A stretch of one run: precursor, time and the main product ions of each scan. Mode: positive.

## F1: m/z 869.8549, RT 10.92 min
[579.5309  0.121; 580.5328  0.570; 581.5381  1.000; 582.5411  0.829; 590.6623  0.064; 591.6576  0.172]

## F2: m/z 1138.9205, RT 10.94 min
[414.2744  0.012; 459.2473  0.048; 502.2888  0.518; 752.5562  0.356; 1138.9098  1.000]

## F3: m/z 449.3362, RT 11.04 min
[59.0636  0.606; 102.1284  0.028; 449.3362  1.000]

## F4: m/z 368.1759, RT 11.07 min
[88.1137  1.000; 89.1169  0.540; 90.1204  0.074; 147.1229  0.025; 161.1330  0.034; 199.9625  0.067; 259.2426  0.022; 302.1595  0.047; 322.3199  0.073; 323.3120  0.127; 333.2837  0.049]

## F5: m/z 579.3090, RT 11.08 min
[301.1409  1.000]

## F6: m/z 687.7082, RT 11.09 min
[149.0207  0.049; 150.0247  0.025; 279.1618  0.024; 369.3497  0.023; 391.2800  0.059; 392.2850  0.084; 592.6682  0.114; 593.6788  1.000; 645.6219  0.023; 646.6220  0.136; 646.6577  0.020; 687.7118  0.446]

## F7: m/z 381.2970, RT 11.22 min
[60.0837  0.034; 102.1283  1.000; 103.1318  0.408]

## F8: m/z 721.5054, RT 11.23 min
[59.0626  0.018; 397.2725  0.016; 451.2221  0.013; 580.5411  0.013; 606.5547  0.142; 721.4983  1.000]

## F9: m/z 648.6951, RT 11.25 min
[264.2707  0.062; 272.3005  0.047; 326.3442  0.048; 338.3772  0.176; 340.3983  0.084; 354.3712  0.062; 356.3840  0.054; 613.6615  0.076; 630.6132  0.060; 631.4385  0.055; 631.6733  1.000]

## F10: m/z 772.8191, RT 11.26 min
[184.0764  0.011; 339.2854  0.011; 369.3524  0.032; 376.3485  0.009; 574.5481  0.011; 592.5557  0.013; 631.5645  0.013; 657.5725  0.011; 729.4772  0.011; 754.6165  0.018; 755.5651  0.008; 770.3486  0.006; 772.8254  1.000]

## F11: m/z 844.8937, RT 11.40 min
[184.0740  0.921; 659.5970  1.000; 690.6440  0.039; 786.8346  0.271; 786.8716  0.107; 826.8997  0.066]

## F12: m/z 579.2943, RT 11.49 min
[301.1410  1.000; 579.2933  0.172]

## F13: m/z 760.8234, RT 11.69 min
[184.0733  0.303; 282.3127  0.009; 760.8273  1.000]

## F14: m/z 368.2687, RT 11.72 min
[88.1142  1.000; 89.1170  0.417; 90.1228  0.097; 102.0922  0.027; 102.1247  0.027; 267.1506  0.022; 323.3098  0.048; 326.3436  0.024; 351.2445  0.062; 368.2728  0.824]

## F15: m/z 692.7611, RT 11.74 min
[244.2614  0.016; 282.3157  0.020; 286.3129  0.019; 301.1418  0.079; 302.1456  0.050; 310.3477  0.010; 312.3665  0.012; 328.3567  0.020; 413.2672  0.169; 414.2696  0.253; 577.5181  0.312; 604.6721  0.009; 648.7513  0.006; 675.5075  0.011; 692.7623  1.000]

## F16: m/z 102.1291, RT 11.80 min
[57.0722  0.026; 58.0681  0.113; 60.0474  0.663; 60.0837  0.318; 72.0827  0.023; 74.0983  0.079; 102.1281  1.000]

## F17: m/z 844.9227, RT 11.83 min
[184.0728  0.038; 659.5950  0.032; 798.8759  0.142; 826.8821  0.012; 844.9156  1.000]

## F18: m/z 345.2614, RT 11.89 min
[88.1136  0.057; 104.9923  0.115; 121.1015  0.037; 155.0321  0.195; 174.9984  0.046; 180.9780  0.044; 181.0145  0.115; 196.9716  0.036; 199.1319  0.048; 216.0249  0.044; 222.9079  0.038; 226.9970  0.251; 229.1045  0.099; 241.0745  0.105; 262.9829  0.411; 277.2159  0.115; 284.0564  0.053; 284.9305  0.040; 284.9645  0.117; 285.0243  0.057; 285.1678  1.000; 295.2251  0.071; 304.1515  0.073; 309.2459  0.127; 327.2542  0.115; 328.0854  0.658; 328.2043  0.063; 328.2514  0.063]

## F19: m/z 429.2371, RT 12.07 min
[59.0644  0.011; 80.9457  0.008; 88.1129  0.046; 102.1294  0.018; 165.0911  0.020; 210.9991  0.008; 295.1939  0.027; 313.0135  0.008; 321.2071  0.017; 323.9169  0.011; 324.9705  0.016; 324.9937  0.014; 325.0183  0.012; 342.2247  0.008; 343.9449  0.008; 344.1257  0.010; 366.8932  0.012; 368.8997  0.011; 368.9838  0.021; 369.1302  0.022; 371.1645  0.072; 376.9183  0.012; 383.3280  0.168; 399.7879  0.014; 410.9057  0.011; 411.0302  0.008; 411.9507  0.008; 429.2395  1.000]

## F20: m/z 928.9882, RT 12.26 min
[870.9365  1.000; 928.9945  0.876]

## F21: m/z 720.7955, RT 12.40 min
[184.0739  0.006; 272.2947  0.044; 300.3258  0.083; 310.3466  0.011; 314.3426  0.018; 328.3596  0.010; 338.3775  0.011; 340.3942  0.035; 356.3885  0.136; 398.4372  0.010; 482.5309  0.007; 566.6230  0.007; 579.5356  0.025; 605.5497  0.174; 703.5304  0.005; 720.7945  1.000]

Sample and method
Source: Mus musculus
Study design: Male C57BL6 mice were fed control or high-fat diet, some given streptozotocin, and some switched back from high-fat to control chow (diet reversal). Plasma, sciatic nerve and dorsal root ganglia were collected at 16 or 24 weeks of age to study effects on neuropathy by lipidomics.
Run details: material: dorsal root ganglia; treatment: high-fat diet plus streptozotocin, diet reversed to control; time: 24 weeks of age; strain: C57BL/6
Study: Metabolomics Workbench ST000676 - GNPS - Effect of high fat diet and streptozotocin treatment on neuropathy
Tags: Metabolomics Workbench, ST000676, MS analysis
Repository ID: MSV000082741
